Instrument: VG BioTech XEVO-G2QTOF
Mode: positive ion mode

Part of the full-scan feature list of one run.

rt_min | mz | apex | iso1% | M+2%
12.03 | 816.641 | 1.9e2 | - | -
12.03 | 415.189 | 1.5e2 | - | -
12.03 | 115.089 | 1.5e2 | - | -
12.03 | 367.168 | 1.2e2 | - | -
12.04 | 706.508 | 4.0e2 | - | -
12.04 | 684.571 | 2.7e2 | - | -
12.04 | 347.182 | 2.4e2 | - | -
12.04 | 728.586 | 2.3e2 | - | -
12.04 | 102.091 | 1.8e2 | - | -
12.04 | 379.147 | 1.3e2 | - | -
12.05 | 367.188 | 3.9e2 | - | -
12.05 | 661.447 | 3.6e2 | 64 | -
12.05 | 596.515 | 3.4e2 | - | -
12.05 | 772.632 | 1.5e2 | - | -
12.06 | 619.439 | 1.8e2 | - | -
12.06 | 663.471 | 1.4e2 | - | -
12.06 | 536.481 | 1.4e2 | - | -
12.07 | 882.606 | 4.2e2 | - | -
12.07 | 839.571 | 2.4e2 | - | -
12.07 | 573.397 | 2.4e2 | - | -
12.07 | 441.336 | 2.2e2 | - | -
12.07 | 552.480 | 2.1e2 | - | -
12.07 | 103.955 | 2.0e2 | - | -
12.07 | 504.312 | 1.7e2 | - | -
12.07 | 369.200 | 1.6e2 | - | -
12.07 | 721.481 | 1.4e2 | - | -
12.07 | 553.491 | 1.4e2 | - | -
12.07 | 816.655 | 1.3e2 | - | -
12.08 | 485.353 | 2.8e2 | - | -
12.08 | 233.079 | 2.8e2 | - | -
12.08 | 640.541 | 2.6e2 | - | -
12.08 | 795.543 | 2.5e2 | - | -
12.08 | 275.128 | 1.8e2 | - | -
12.08 | 596.498 | 1.6e2 | - | -
12.08 | 431.013 | 1.5e2 | - | -
12.08 | 574.415 | 1.4e2 | - | -
12.08 | 281.251 | 1.4e2 | - | -
12.09 | 837.542 | 3.2e2 | - | -
12.09 | 351.185 | 3.0e2 | - | -
12.09 | 182.190 | 3.0e2 | - | -
